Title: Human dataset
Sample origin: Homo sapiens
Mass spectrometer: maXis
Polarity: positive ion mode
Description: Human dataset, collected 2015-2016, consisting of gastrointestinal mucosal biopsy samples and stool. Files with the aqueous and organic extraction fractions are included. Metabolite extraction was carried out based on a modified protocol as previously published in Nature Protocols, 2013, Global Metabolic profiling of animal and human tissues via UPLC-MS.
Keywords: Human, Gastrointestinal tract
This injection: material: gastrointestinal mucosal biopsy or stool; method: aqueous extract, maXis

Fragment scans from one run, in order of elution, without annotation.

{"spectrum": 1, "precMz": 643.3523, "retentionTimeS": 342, "m_z": [180.102,210.112,211.115,303.169,319.164,320.168,335.195,336.197], "RelativeIntensity": [5,100,10,12,25,4,84,17]}

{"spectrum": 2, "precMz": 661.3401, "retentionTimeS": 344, "m_z": [166.085,180.101,206.080,303.168,304.173,329.184,377.172,415.187,466.232,484.243,502.251,503.259,591.311,609.326], "RelativeIntensity": [22,100,21,63,26,20,29,19,40,23,51,28,29,23]}

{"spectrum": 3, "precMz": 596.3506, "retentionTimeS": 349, "m_z": [180.101,302.160,303.168,344.171,345.180,346.183,428.253,468.243,470.264,471.267,472.266,593.329,594.331,596.351], "RelativeIntensity": [8,8,8,8,71,14,14,11,100,34,7,10,7,32]}

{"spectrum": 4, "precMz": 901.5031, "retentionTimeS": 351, "m_z": [335.194,359.158,468.246,484.243,591.314,592.312,593.330,758.416,760.425,777.436,883.495,884.498,899.490,901.504], "RelativeIntensity": [7,7,6,9,9,9,9,10,7,6,40,21,10,100]}

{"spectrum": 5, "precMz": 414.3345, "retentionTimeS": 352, "m_z": [105.069,107.049,126.094,131.084,161.129,169.111,180.101,182.114,196.137,202.118,231.141,345.170,412.230,414.333], "RelativeIntensity": [33,30,32,40,30,29,51,37,30,36,41,33,30,100]}

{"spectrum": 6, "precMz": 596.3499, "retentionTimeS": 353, "m_z": [166.085,180.102,303.168,344.170,345.180,346.183,428.253,468.242,470.263,471.266,472.269,593.326,594.330,596.349], "RelativeIntensity": [6,15,5,5,70,13,5,5,100,27,7,5,6,25]}

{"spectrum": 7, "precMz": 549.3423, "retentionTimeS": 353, "m_z": [299.175,300.183,301.186,424.259,425.266,426.270,549.344], "RelativeIntensity": [43,100,18,13,20,6,36]}

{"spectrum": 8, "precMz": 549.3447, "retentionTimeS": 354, "m_z": [299.176,300.184,301.187,424.259,425.266,426.270,549.344], "RelativeIntensity": [56,100,25,15,21,7,33]}

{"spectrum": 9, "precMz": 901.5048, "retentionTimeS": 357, "m_z": [180.101,359.157,466.230,484.246,591.315,593.325,595.345,758.410,759.416,883.494,884.499,885.503,899.490,901.505], "RelativeIntensity": [21,10,7,11,7,6,6,7,10,42,29,8,10,100]}

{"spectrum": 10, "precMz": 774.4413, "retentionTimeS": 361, "m_z": [180.102,345.177,357.180,358.185,430.329,470.264,482.262,483.267,490.350,593.339,649.359,650.362,651.363,774.442], "RelativeIntensity": [12,5,64,10,5,10,18,5,7,3,58,25,8,100]}

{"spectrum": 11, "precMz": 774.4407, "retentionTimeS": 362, "m_z": [180.101,181.104,345.176,357.180,358.186,468.163,468.248,470.265,482.263,483.270,490.348,649.356,650.362,774.441], "RelativeIntensity": [24,7,6,55,8,12,5,7,15,9,9,58,23,100]}

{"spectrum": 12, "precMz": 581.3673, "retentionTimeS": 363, "m_z": [180.100,285.160,299.175,300.181,301.185,422.240,423.246,424.258,425.263,426.261,547.327,549.341,550.345,568.130], "RelativeIntensity": [22,16,19,81,16,25,23,100,41,10,13,77,32,13]}

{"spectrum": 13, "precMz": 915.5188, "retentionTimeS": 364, "m_z": [180.101,343.162,430.328,468.243,490.350,593.323,595.346,758.409,759.418,881.473,883.498,884.494,885.503,915.523], "RelativeIntensity": [33,20,20,21,47,39,31,44,19,18,85,46,20,100]}

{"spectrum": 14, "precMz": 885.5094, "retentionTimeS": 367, "m_z": [180.102,343.164,344.165,468.247,469.251,490.350,591.316,593.330,595.341,635.338,760.428,761.428,883.493,885.510], "RelativeIntensity": [5,13,4,10,3,3,4,4,3,3,17,9,21,100]}

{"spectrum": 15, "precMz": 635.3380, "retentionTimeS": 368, "m_z": [168.066,180.102,202.084,305.183,327.167,331.162,332.165,347.159,470.263,635.338], "RelativeIntensity": [5,100,4,5,4,22,5,47,12,4]}

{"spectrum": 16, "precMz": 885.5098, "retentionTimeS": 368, "m_z": [180.102,343.165,344.167,468.248,469.255,591.318,593.330,594.336,635.340,759.415,760.429,761.432,883.491,885.510], "RelativeIntensity": [3,11,2,9,3,3,4,2,3,2,18,8,9,100]}

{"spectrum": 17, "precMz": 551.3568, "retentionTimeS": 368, "m_z": [126.091,180.101,299.175,300.182,301.188,302.193,424.258,425.263,426.274,427.276,428.278,549.346,551.357], "RelativeIntensity": [5,10,36,90,64,14,11,18,100,27,4,26,52]}

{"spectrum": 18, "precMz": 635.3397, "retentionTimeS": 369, "m_z": [168.064,180.102,202.084,206.078,305.185,331.163,343.165,347.159,470.263,510.135,635.337], "RelativeIntensity": [7,100,8,4,5,28,4,50,8,4,5]}

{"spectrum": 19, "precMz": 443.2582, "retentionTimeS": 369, "m_z": [126.092,151.089,152.068,161.135,168.102,180.102,225.138,283.138,298.132,301.156,343.164,344.166,345.176,380.718], "RelativeIntensity": [31,7,8,11,15,17,7,8,10,8,100,28,11,9]}

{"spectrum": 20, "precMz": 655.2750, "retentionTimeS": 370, "m_z": [126.093,180.102,194.116,210.113,273.160,291.171,303.169,309.184,325.202,361.177,596.254,597.270,653.369,655.274], "RelativeIntensity": [3,12,3,2,4,2,4,5,2,3,3,3,2,100]}

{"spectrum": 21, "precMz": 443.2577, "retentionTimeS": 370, "m_z": [120.083,126.091,131.085,152.069,168.102,178.085,180.100,211.145,283.143,301.156,325.161,343.163,344.169,345.172], "RelativeIntensity": [6,29,6,7,14,6,26,7,10,8,8,100,21,8]}

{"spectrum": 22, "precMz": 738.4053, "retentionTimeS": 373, "m_z": [180.102,181.105,305.184,434.228,435.230], "RelativeIntensity": [100,18,12,44,12]}

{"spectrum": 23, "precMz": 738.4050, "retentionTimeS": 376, "m_z": [180.102,181.106,305.185,309.147,434.227,435.230,595.345], "RelativeIntensity": [100,18,9,5,33,8,4]}

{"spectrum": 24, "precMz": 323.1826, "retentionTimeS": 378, "m_z": [136.078,136.111,137.031,150.092,161.051,178.126,179.047,196.134,199.147,200.113,222.049,238.113,279.164,323.181], "RelativeIntensity": [5,8,4,6,5,6,4,11,5,4,4,4,4,100]}

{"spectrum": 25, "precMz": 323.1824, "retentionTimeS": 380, "m_z": [108.080,122.098,126.089,136.111,162.089,169.105,180.102,181.074,181.101,185.130,196.131,307.151,321.261,323.183], "RelativeIntensity": [10,8,10,14,8,8,26,10,8,8,10,10,8,100]}

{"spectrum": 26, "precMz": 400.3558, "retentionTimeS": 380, "m_z": [95.090,107.048,108.080,133.104,143.083,145.101,150.095,166.086,168.101,180.102,271.137,387.210,398.342,400.356], "RelativeIntensity": [3,3,5,3,3,3,3,3,10,14,3,7,3,100]}

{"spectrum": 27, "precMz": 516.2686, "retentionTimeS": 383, "m_z": [152.107,180.103,227.113,273.122,274.125,301.155,345.144,346.149,347.155,359.159,360.163,469.216,484.243,485.245], "RelativeIntensity": [22,16,7,17,7,9,100,38,21,88,27,11,83,30]}

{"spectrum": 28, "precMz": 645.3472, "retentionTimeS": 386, "m_z": [126.092,180.102,181.105,210.112,303.167,305.188,310.125,335.197,342.218,343.164,384.227,402.240,486.254,527.323], "RelativeIntensity": [6,100,14,4,7,12,6,4,4,4,5,4,5,6]}

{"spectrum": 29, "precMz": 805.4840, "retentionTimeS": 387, "m_z": [148.112,165.138,180.102,181.105,209.128,293.184,305.185,306.187,388.223,501.305,502.306,513.305,514.309,617.330], "RelativeIntensity": [22,7,100,8,30,6,50,11,18,16,6,83,29,10]}

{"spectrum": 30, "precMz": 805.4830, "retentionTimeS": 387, "m_z": [148.111,165.139,180.102,181.105,209.128,293.184,305.185,306.188,388.222,501.306,513.305,514.309,515.314,617.328], "RelativeIntensity": [20,10,99,12,33,7,43,8,17,18,100,29,7,14]}

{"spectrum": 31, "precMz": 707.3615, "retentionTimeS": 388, "m_z": [126.090,180.103,290.103,305.183,439.181,457.195,458.197,522.255,564.269,582.281,583.280,595.349,690.352,707.362], "RelativeIntensity": [7,22,11,8,11,14,10,9,13,46,19,7,8,100]}

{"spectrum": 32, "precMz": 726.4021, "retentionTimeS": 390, "m_z": [168.102,180.102,297.156,305.183,309.143,310.147,311.145,422.228,434.223,436.216,468.248,593.339,594.332,602.217], "RelativeIntensity": [6,55,7,11,100,22,8,7,11,7,12,12,7,6]}

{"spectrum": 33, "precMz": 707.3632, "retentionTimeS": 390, "m_z": [180.101,290.103,299.170,303.170,368.191,415.226,416.233,439.178,440.182,457.198,582.281,583.284,596.340,707.361], "RelativeIntensity": [46,10,13,14,16,19,12,11,10,24,28,20,12,100]}

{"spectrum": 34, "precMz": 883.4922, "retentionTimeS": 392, "m_z": [180.102,343.163,466.233,468.244,591.314,593.335,594.332,595.341,758.407,759.414,760.424,761.426,881.474,883.494], "RelativeIntensity": [12,23,32,26,11,29,8,9,20,15,29,8,28,100]}

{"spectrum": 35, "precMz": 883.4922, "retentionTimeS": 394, "m_z": [180.100,343.163,466.229,468.247,469.254,490.347,491.351,591.312,593.335,758.412,759.417,760.421,881.480,883.491], "RelativeIntensity": [23,28,27,26,16,27,15,18,26,23,22,19,37,100]}

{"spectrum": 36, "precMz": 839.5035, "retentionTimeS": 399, "m_z": [180.101,402.188,408.151,420.199,490.349,545.283,589.339,590.335,595.347,596.349,715.425,716.433,837.507,839.502], "RelativeIntensity": [16,9,7,8,11,7,11,7,7,8,14,12,8,100]}

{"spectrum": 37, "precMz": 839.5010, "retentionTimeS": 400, "m_z": [168.102,180.102,420.200,490.350,589.333,590.343,595.345,642.403,714.424,715.426,716.423,717.417,837.490,839.499], "RelativeIntensity": [7,12,7,6,16,11,6,7,8,33,10,6,7,100]}

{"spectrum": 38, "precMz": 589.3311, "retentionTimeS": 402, "m_z": [148.073,180.102,202.083,203.088,257.168,285.156,300.176,303.166,327.167,344.173,468.248,587.279,587.399,589.333], "RelativeIntensity": [28,59,100,21,28,36,22,26,57,26,21,28,22,42]}

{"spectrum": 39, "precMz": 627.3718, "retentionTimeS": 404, "m_z": [126.093,150.092,180.101,192.102,193.104,210.112,211.115,303.168,335.196,336.199,468.247,469.244,593.328,624.028], "RelativeIntensity": [5,8,13,81,7,100,11,5,45,7,9,7,6,9]}

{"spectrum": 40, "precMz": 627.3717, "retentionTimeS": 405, "m_z": [150.090,166.085,180.101,192.102,193.105,210.112,211.115,301.153,335.196,336.199,344.172,468.248,593.328,624.036], "RelativeIntensity": [9,6,17,82,11,100,14,6,46,13,6,8,9,6]}

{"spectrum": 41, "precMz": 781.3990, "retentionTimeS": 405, "m_z": [126.092,180.102,293.186,305.187,364.137,470.265,471.263,472.272,593.330,595.346,596.351,597.352,656.318,781.401], "RelativeIntensity": [7,16,5,5,16,33,9,5,7,100,31,6,5,7]}

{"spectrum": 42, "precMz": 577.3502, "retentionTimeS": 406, "m_z": [126.090,150.096,168.104,180.100,255.210,285.075,293.184,330.099,449.134,450.154,505.332,506.339,575.315,577.354], "RelativeIntensity": [11,9,11,25,12,12,20,10,9,10,51,16,17,100]}

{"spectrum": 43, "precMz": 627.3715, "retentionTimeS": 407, "m_z": [150.094,180.102,192.101,193.104,210.112,211.114,335.196,336.200,468.244,469.250,488.168,506.174,593.330,624.036], "RelativeIntensity": [7,17,61,9,100,9,27,8,13,8,7,11,8,11]}

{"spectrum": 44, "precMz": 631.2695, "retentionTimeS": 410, "m_z": [168.103,180.101,193.105,210.111,285.161,297.123,311.137,462.201,463.201,488.169,489.171,506.179,507.184,631.261], "RelativeIntensity": [14,22,13,18,28,26,14,38,26,56,23,100,31,22]}

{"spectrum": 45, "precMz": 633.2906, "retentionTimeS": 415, "m_z": [166.086,180.102,181.102,255.147,285.158,286.164,299.139,311.137,345.145,446.204,464.213,465.219,488.170,506.176], "RelativeIntensity": [12,35,11,14,32,10,12,17,100,20,32,11,13,17]}

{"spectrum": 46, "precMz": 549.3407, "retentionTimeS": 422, "m_z": [134.097,180.102,181.105,255.147,257.164,258.167,299.175,300.180,422.240,424.256,547.356], "RelativeIntensity": [20,100,11,7,43,6,6,9,7,6,7]}

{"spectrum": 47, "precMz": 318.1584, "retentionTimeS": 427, "m_z": [134.029,136.114,138.091,152.036,162.055,180.103,181.103,189.044,199.075,206.047,210.037,222.036,224.058,242.069], "RelativeIntensity": [7,7,21,8,8,100,17,8,9,64,7,8,39,15]}

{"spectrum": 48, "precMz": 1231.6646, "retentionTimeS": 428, "m_z": [331.132,349.143,367.153,456.215,457.217,510.226,511.229,633.297,635.310,636.313,637.317,927.486,1229.654,1231.668], "RelativeIntensity": [7,9,6,18,7,46,14,5,100,37,7,4,5,65]}

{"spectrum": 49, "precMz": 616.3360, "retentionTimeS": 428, "m_z": [148.074,180.102,181.105,202.084,315.168,316.170,327.166,331.132,349.142,367.152], "RelativeIntensity": [14,31,5,54,100,9,30,7,7,4]}

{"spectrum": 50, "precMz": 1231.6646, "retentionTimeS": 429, "m_z": [180.102,331.130,349.140,367.155,456.216,457.223,510.226,511.229,512.227,633.293,635.311,636.312,637.317,1231.667], "RelativeIntensity": [5,7,7,7,17,5,49,17,5,5,100,42,9,77]}

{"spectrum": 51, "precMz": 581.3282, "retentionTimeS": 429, "m_z": [162.115,168.103,180.101,257.158,367.174,378.242,421.232,422.241,523.330,563.315,564.314,579.319,579.353,581.327], "RelativeIntensity": [7,6,26,7,6,6,6,8,7,15,7,5,11,100]}

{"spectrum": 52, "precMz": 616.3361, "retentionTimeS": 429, "m_z": [148.073,180.102,181.105,202.084,203.088,315.167,316.170,327.167,331.130,349.141], "RelativeIntensity": [13,25,4,54,4,100,9,27,4,6]}

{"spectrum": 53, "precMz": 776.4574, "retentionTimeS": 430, "m_z": [180.102,181.105,303.170,305.184,359.194,360.199,484.279,485.283,486.285], "RelativeIntensity": [100,10,6,12,26,6,79,26,5]}

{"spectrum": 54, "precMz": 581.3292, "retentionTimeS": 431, "m_z": [168.105,180.100,257.162,420.235,421.230,422.241,423.237,523.316,546.314,547.323,563.316,564.315,579.337,581.327], "RelativeIntensity": [4,14,5,5,6,11,5,8,5,5,13,6,6,100]}

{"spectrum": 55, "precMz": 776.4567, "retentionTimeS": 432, "m_z": [180.102,181.105,303.169,305.184,359.195,360.200,484.280,485.282,486.283], "RelativeIntensity": [100,8,5,11,21,5,81,29,5]}

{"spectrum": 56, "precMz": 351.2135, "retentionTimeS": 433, "m_z": [105.072,121.099,135.012,149.112,171.113,180.098,183.019,249.119,253.130,266.285,308.122,309.124,349.210,351.212], "RelativeIntensity": [12,20,18,18,34,23,13,20,13,13,20,17,16,100]}

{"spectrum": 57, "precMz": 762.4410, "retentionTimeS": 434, "m_z": [166.084,180.102,181.104,286.146,293.208,303.169,305.184,311.223,345.181,346.184,385.194,470.264,471.268,760.421], "RelativeIntensity": [11,100,14,9,6,9,20,4,37,17,5,98,24,4]}

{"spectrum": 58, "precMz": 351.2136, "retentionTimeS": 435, "m_z": [109.106,119.085,165.130,180.102,205.073,227.087,228.110,248.097,271.135,280.142,308.130,309.128,349.098,351.212], "RelativeIntensity": [20,20,14,39,15,22,21,17,16,15,28,15,21,100]}

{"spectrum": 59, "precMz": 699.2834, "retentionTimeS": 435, "m_z": [126.091,137.027,168.101,180.103,181.106,286.143,308.126,351.215,413.265,562.255,563.264,564.268,565.274,699.281], "RelativeIntensity": [3,7,3,7,3,4,7,5,9,25,19,9,3,100]}

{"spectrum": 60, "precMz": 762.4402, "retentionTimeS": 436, "m_z": [166.086,180.101,181.105,276.167,286.140,293.206,303.168,305.186,345.178,346.181,367.177,428.206,470.263,471.265], "RelativeIntensity": [13,100,10,7,9,8,8,23,26,11,8,6,74,17]}

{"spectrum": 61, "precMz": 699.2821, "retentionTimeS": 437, "m_z": [126.092,137.025,180.102,308.123,309.128,411.251,413.264,415.285,416.283,546.693,562.253,563.262,564.269,699.278], "RelativeIntensity": [8,8,18,37,6,6,14,12,6,6,21,35,10,100]}

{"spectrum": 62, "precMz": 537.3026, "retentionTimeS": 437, "m_z": [165.121,175.149,180.104,187.059,355.238,367.152,412.195,519.290,523.312,534.328,534.378,535.314,535.377,537.301], "RelativeIntensity": [4,4,8,4,4,4,4,12,4,4,8,12,8,100]}

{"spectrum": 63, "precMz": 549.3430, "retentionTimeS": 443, "m_z": [136.112,180.102,256.130,257.162,259.180,299.171,300.182,301.187,337.110,414.276,425.265,426.272,547.349,549.340], "RelativeIntensity": [35,92,58,32,26,59,100,34,35,26,38,56,67,55]}

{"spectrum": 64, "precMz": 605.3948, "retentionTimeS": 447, "m_z": [309.258,355.264,373.272,392.246,392.747,400.242,401.252,401.753,402.257,409.247,410.257,410.758,429.226,447.240], "RelativeIntensity": [36,42,24,99,38,21,100,54,22,26,52,30,26,26]}

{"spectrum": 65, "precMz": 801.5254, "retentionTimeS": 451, "m_z": [411.250,412.253,413.265,414.268], "RelativeIntensity": [74,22,100,23]}

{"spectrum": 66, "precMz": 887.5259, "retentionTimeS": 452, "m_z": [180.102,181.106,291.169,293.184,303.168,305.185,306.187,430.268,431.272,432.276,470.263,471.266,595.346,596.349], "RelativeIntensity": [39,7,4,9,16,38,6,100,22,4,34,12,48,17]}

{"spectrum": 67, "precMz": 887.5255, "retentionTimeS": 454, "m_z": [166.085,180.101,181.105,293.185,303.169,305.185,306.189,430.268,431.271,470.264,471.266,595.346,596.348,597.356], "RelativeIntensity": [6,68,7,7,23,46,10,100,28,61,19,79,31,8]}

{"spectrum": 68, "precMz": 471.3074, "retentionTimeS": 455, "m_z": [109.102,145.103,149.132,159.120,165.088,173.128,175.145,180.103,187.147,189.165,191.179,201.163,205.154,471.306], "RelativeIntensity": [15,16,23,15,20,17,15,20,19,23,14,24,25,100]}

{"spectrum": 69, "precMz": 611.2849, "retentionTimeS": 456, "m_z": [168.100,180.103,194.115,257.164,273.149,275.173,301.155,303.171,355.253,552.267,609.310,609.345,609.401,611.285], "RelativeIntensity": [3,5,4,3,2,3,3,3,3,3,4,3,4,100]}

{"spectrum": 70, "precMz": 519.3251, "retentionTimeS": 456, "m_z": [109.100,121.099,159.115,171.080,180.100,213.165,392.208,429.232,431.242,449.259,499.335,516.345,517.328,519.325], "RelativeIntensity": [17,14,22,14,27,21,16,16,31,20,26,19,80,100]}

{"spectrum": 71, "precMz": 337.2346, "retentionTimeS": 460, "m_z": [120.084,121.103,123.046,138.094,149.094,180.102,205.137,206.047,224.062,242.068,331.131,335.165,335.239,337.234], "RelativeIntensity": [4,5,4,6,5,21,4,10,7,8,7,5,7,100]}

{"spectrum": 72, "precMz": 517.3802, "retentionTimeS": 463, "m_z": [168.103,223.166,225.122,278.153,431.244,447.241,449.252,465.250,466.245,497.315,497.327,499.330,515.366,517.382], "RelativeIntensity": [13,9,9,11,12,12,10,9,9,13,13,11,100,93]}

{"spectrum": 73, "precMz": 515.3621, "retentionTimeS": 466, "m_z": [135.080,137.100,151.036,180.101,181.108,205.159,233.104,261.153,411.235,413.227,431.248,499.347,513.348,515.365], "RelativeIntensity": [10,11,11,10,16,11,10,12,13,14,11,19,43,100]}

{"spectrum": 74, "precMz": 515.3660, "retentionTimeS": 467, "m_z": [124.050,139.113,180.103,187.146,189.127,371.214,431.247,459.317,466.264,497.317,499.331,513.199,513.349,515.364], "RelativeIntensity": [11,14,15,10,18,11,10,11,11,11,26,10,29,100]}

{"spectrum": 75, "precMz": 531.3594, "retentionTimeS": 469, "m_z": [119.085,151.036,167.035,173.135,311.135,429.207,447.200,471.270,512.334,513.339,516.311,528.336,529.346,531.363], "RelativeIntensity": [13,9,9,10,11,14,15,11,9,10,10,12,50,100]}

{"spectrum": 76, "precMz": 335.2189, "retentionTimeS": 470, "m_z": [123.044,143.084,147.116,180.102,210.111,211.106,211.986,216.109,225.090,249.122,261.073,331.141,333.202,335.218], "RelativeIntensity": [18,17,19,19,20,21,14,17,20,14,18,14,16,100]}

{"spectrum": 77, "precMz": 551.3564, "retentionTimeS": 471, "m_z": [134.094,136.113,137.117,180.101,181.104,259.119,259.181,260.121,260.182,300.182,301.190,303.168,426.273,549.358], "RelativeIntensity": [5,34,6,100,11,11,31,6,7,12,9,10,9,8]}

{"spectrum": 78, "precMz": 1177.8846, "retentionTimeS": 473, "m_z": [339.268,357.281,358.283,359.284,375.290,376.292,393.299,767.580,785.593,786.595,787.595], "RelativeIntensity": [13,100,68,7,44,10,5,6,29,21,4]}

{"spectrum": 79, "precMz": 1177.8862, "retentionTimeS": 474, "m_z": [339.268,357.281,358.283,359.285,375.290,376.292,785.593,786.596], "RelativeIntensity": [11,100,55,5,33,7,27,13]}

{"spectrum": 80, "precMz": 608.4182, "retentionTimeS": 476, "m_z": [215.180,243.209,275.199,357.278,358.281,359.284,413.235,429.231,430.234,431.246,432.248,447.242,449.255,467.266], "RelativeIntensity": [7,7,7,100,23,7,11,18,7,40,11,14,33,9]}

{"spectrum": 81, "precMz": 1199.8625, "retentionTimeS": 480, "m_z": [413.263,414.266,415.280,416.284,417.285,433.292,807.569,808.572], "RelativeIntensity": [21,7,100,27,5,9,17,8]}

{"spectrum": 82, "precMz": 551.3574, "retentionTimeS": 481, "m_z": [136.113,180.102,181.105,259.180,260.183,305.186,426.273], "RelativeIntensity": [23,100,11,22,6,5,7]}

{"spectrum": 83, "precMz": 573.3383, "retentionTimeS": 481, "m_z": [146.059,148.072,202.083,203.086,269.163,281.162,282.162,283.177,315.167,316.171,327.167,328.170,357.275,573.340], "RelativeIntensity": [19,26,100,14,8,17,7,7,90,23,41,10,8,37]}

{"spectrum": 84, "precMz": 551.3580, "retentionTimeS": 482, "m_z": [136.112,180.102,181.105,259.180,260.182,305.186,426.273], "RelativeIntensity": [25,100,12,22,5,4,8]}

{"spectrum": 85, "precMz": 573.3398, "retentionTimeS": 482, "m_z": [136.114,146.058,148.072,202.084,203.088,269.159,281.162,282.162,315.166,316.171,327.167,328.169,448.252,573.339], "RelativeIntensity": [8,26,20,98,17,8,15,7,100,16,59,11,7,36]}

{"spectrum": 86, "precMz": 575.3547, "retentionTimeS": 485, "m_z": [146.057,148.074,202.083,203.086,281.162,283.176,315.167,316.173,317.177,327.167,328.170,357.275,573.339,575.352], "RelativeIntensity": [11,25,100,13,6,10,94,27,7,41,10,4,15,29]}

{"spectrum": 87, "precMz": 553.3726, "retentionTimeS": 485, "m_z": [136.112,180.102,181.104,259.180,261.195,305.185,426.272], "RelativeIntensity": [26,100,14,12,4,4,4]}

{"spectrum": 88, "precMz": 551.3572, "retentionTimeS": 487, "m_z": [136.112,180.102,181.105,259.180,301.189,305.186,426.273], "RelativeIntensity": [30,100,10,14,4,6,6]}

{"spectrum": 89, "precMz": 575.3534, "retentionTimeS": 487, "m_z": [146.057,148.074,202.083,203.085,283.172,315.167,316.176,323.176,327.168,328.169,448.254,453.255,573.335,575.359], "RelativeIntensity": [11,26,85,13,9,100,23,8,40,10,10,8,14,16]}

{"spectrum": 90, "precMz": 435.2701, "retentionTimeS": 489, "m_z": [123.078,145.104,157.101,159.118,173.132,187.151,213.160,309.254,333.236,357.282,375.251,431.244,432.251,435.268], "RelativeIntensity": [23,32,23,33,33,31,34,23,34,23,44,54,30,100]}

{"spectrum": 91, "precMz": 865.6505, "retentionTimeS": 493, "m_z": [189.163,191.180,192.183,203.180,219.174,247.168,355.260,357.277,358.279,409.345,427.357,437.338,455.350,456.355], "RelativeIntensity": [13,55,14,12,32,18,13,100,30,29,14,22,92,28]}
